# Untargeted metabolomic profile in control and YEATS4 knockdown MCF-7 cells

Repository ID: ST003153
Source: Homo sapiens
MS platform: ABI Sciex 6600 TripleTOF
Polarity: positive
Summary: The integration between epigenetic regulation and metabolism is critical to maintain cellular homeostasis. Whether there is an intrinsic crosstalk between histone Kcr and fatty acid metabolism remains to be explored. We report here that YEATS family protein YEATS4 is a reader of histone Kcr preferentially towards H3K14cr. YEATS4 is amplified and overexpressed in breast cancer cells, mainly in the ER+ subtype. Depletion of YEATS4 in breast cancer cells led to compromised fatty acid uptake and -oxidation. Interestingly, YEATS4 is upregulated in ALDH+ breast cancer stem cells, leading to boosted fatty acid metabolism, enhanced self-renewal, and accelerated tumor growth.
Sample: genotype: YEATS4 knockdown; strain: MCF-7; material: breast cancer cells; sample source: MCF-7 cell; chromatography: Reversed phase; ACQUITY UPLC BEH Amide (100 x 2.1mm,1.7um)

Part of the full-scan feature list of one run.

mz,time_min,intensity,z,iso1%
261.040,7.13,2.0e3,-,-
88.023,7.13,1.8e3,-,-
280.104,7.13,1.6e3,-,-
244.174,7.13,1.6e3,-,-
590.115,7.15,1.1e4,-,-
761.931,7.15,2.9e3,-,-
315.185,7.15,2.1e3,2,33
560.302,7.16,1.4e4,1,27
272.182,7.16,6.8e3,1,16
527.179,7.16,6.6e3,1,21
246.191,7.16,5.7e3,-,-
727.356,7.16,4.3e3,-,-
522.223,7.16,4.0e3,1,21
443.309,7.16,3.9e3,2,46
349.196,7.16,3.3e3,1,29
609.275,7.16,3.1e3,-,-
373.223,7.16,1.9e3,-,-
708.135,7.16,1.9e3,-,-
457.211,7.16,1.8e3,-,-
554.268,7.18,5.5e3,1,26
280.654,7.18,4.8e3,2,33
822.395,7.18,3.9e3,-,-
576.251,7.18,3.2e3,-,-
800.412,7.18,3.0e3,-,-
319.174,7.18,2.9e3,-,-
448.233,7.18,2.3e3,-,-
603.240,7.19,7.9e3,-,-
1131.493,7.19,7.6e3,-,-
1134.489,7.19,7.5e3,-,-
1134.210,7.19,7.2e3,-,-
989.930,7.19,3.9e3,-,-
661.353,7.19,3.2e3,1,31
1137.343,7.19,2.8e3,-,-
1137.772,7.19,2.8e3,-,-
1137.630,7.19,2.7e3,-,-
1151.099,7.19,2.6e3,2,104
1137.488,7.19,2.6e3,-,-
989.805,7.19,2.3e3,2,122
290.158,7.19,2.1e3,-,-
990.428,7.19,2.0e3,-,-
1136.629,7.19,2.0e3,-,-
340.025,7.19,2.0e3,-,-
577.109,7.19,1.6e3,-,-
98.986,7.20,1.2e4,-,-
1131.204,7.20,8.9e3,-,-
1131.349,7.20,8.6e3,-,-
248.044,7.20,8.5e3,1,9
1133.637,7.20,8.3e3,1,78
331.180,7.20,8.0e3,2,32
1133.782,7.20,7.7e3,1,66
1133.923,7.20,7.5e3,1,54
517.141,7.20,7.3e3,1,16
1134.350,7.20,7.3e3,1,13
1134.069,7.20,7.2e3,1,39
1131.633,7.20,7.1e3,-,-
225.024,7.20,6.9e3,-,-
1131.060,7.20,6.8e3,1,36
1133.493,7.20,6.2e3,-,-
180.093,7.20,5.6e3,-,-
116.014,7.20,5.4e3,-,-
1131.779,7.20,4.7e3,-,-
990.056,7.20,4.6e3,-,-
990.180,7.20,3.9e3,-,-
543.069,7.20,3.9e3,-,-
992.308,7.20,3.8e3,2,79
992.056,7.20,3.8e3,2,91
185.048,7.20,3.4e3,-,-
991.931,7.20,3.1e3,2,122
298.996,7.20,2.8e3,-,-
145.054,7.20,2.8e3,-,-
1130.919,7.20,2.8e3,1,108
163.065,7.20,2.5e3,-,-
1137.063,7.20,2.4e3,-,-
1133.347,7.20,2.3e3,-,-
783.777,7.20,2.3e3,3,74
1035.701,7.20,2.2e3,2,63
1136.916,7.20,2.2e3,1,72
1137.201,7.20,2.1e3,1,43
559.037,7.20,1.9e3,-,-
1136.773,7.20,1.9e3,-,-
521.085,7.20,1.8e3,-,-
1035.574,7.20,1.7e3,2,124
1171.779,7.20,1.6e3,-,-
445.208,7.20,1.6e3,-,-
1038.569,7.20,1.6e3,-,-
1048.532,7.20,1.6e3,-,-
305.012,7.20,1.6e3,-,-
72.082,7.22,8.5e3,-,-
360.153,7.22,5.6e3,1,23
1134.202,7.22,5.3e3,-,-
584.112,7.22,4.0e3,-,-
595.988,7.22,3.9e3,3,79
992.176,7.22,3.7e3,2,97
920.847,7.22,3.3e3,-,-
1007.499,7.22,3.2e3,3,97
921.175,7.22,2.4e3,-,-
407.245,7.22,1.9e3,-,-
417.177,7.22,1.8e3,-,-
112.054,7.23,1.6e4,1,5
374.171,7.23,1.3e4,-,-
263.097,7.23,9.2e3,-,-
567.336,7.23,4.5e3,1,39
920.956,7.23,3.4e3,-,-
1035.947,7.23,3.2e3,-,-
493.129,7.23,2.9e3,-,-
920.731,7.23,2.9e3,3,110
679.154,7.23,2.5e3,1,31
1035.831,7.23,2.1e3,2,72
606.094,7.23,1.6e3,-,-
669.826,7.24,1.3e4,2,56
148.065,7.24,1.2e4,-,-
276.166,7.24,7.3e3,-,-
328.088,7.24,6.4e3,-,-
346.055,7.24,6.4e3,-,-
680.819,7.24,5.4e3,2,67
339.120,7.24,2.2e3,-,-
384.041,7.24,1.9e3,-,-
424.234,7.26,7.8e3,2,43
847.463,7.26,6.2e3,1,39
249.081,7.26,4.6e3,-,-
904.388,7.26,2.7e3,-,-
451.258,7.26,1.8e3,-,-
355.248,7.26,1.7e3,-,-
600.312,7.27,2.1e3,-,-
677.917,7.28,7.4e3,2,65
245.067,7.28,3.5e3,-,-
391.209,7.28,3.4e3,-,-
362.077,7.28,2.6e3,-,-
211.045,7.28,1.8e3,-,-
474.760,7.30,1.2e4,2,44
1057.917,7.30,9.7e3,3,146
1065.246,7.30,7.6e3,3,149
737.425,7.30,6.7e3,2,67
948.517,7.30,5.0e3,1,49
1063.591,7.30,4.4e3,3,143
318.189,7.30,2.2e3,-,-
687.143,7.30,1.9e3,-,-
643.331,7.30,1.8e3,2,55
594.296,7.30,1.7e3,-,-
1072.573,7.30,1.7e3,3,146
485.751,7.30,1.6e3,-,-
171.067,7.30,1.6e3,-,-
360.155,7.31,6.1e3,-,-
462.202,7.31,5.3e3,-,-
583.173,7.33,1.1e4,1,24
386.062,7.33,7.9e3,1,14
547.269,7.33,6.1e3,1,26
442.060,7.33,2.8e3,1,27
727.156,7.33,2.6e3,-,-
605.155,7.33,1.8e3,-,-
553.161,7.33,1.8e3,-,-
418.222,7.34,3.5e3,-,-
686.383,7.34,2.1e3,-,-
404.230,7.34,2.1e3,-,-
576.322,7.34,1.9e3,-,-
273.046,7.34,1.9e3,-,-
1003.923,7.34,1.7e3,-,-
981.944,7.34,1.6e3,2,98
735.937,7.35,3.9e3,2,93
653.181,7.35,1.8e3,1,39
546.285,7.35,1.7e3,-,-
599.210,7.35,1.6e3,-,-
259.123,7.37,2.5e3,-,-
298.108,7.37,2.3e3,-,-
250.103,7.38,3.5e3,-,-
484.270,7.38,1.7e3,-,-
294.171,7.40,2.3e3,2,38
419.204,7.40,2.1e3,-,-
246.118,7.40,1.6e3,-,-
236.159,7.41,1.2e4,2,24
747.284,7.41,4.8e3,1,40
471.312,7.41,4.3e3,1,27
497.136,7.41,4.2e3,2,41
755.775,7.41,3.2e3,3,137
372.239,7.41,3.0e3,1,32
1133.158,7.41,2.7e3,2,132
1043.622,7.41,2.7e3,2,100
976.455,7.41,2.2e3,-,-
993.271,7.41,2.0e3,-,-
619.330,7.42,4.8e3,-,-
749.314,7.42,4.6e3,1,30
771.299,7.42,3.5e3,1,34
433.220,7.42,2.7e3,-,-
758.926,7.42,1.9e3,-,-
1004.526,7.42,1.9e3,2,96
401.159,7.42,1.6e3,-,-
606.108,7.44,7.4e3,1,19
444.051,7.44,6.7e3,-,-
762.309,7.44,5.6e3,1,30
306.087,7.44,3.6e3,-,-
362.100,7.44,3.4e3,-,-
784.292,7.44,2.3e3,-,-
412.155,7.44,1.6e3,-,-
516.262,7.44,1.6e3,-,-
250.997,7.45,5.3e3,-,-
142.031,7.45,5.0e3,-,-
857.210,7.45,4.3e3,2,57
470.162,7.45,3.5e3,-,-
856.960,7.45,2.3e3,2,162
116.074,7.45,1.7e3,-,-
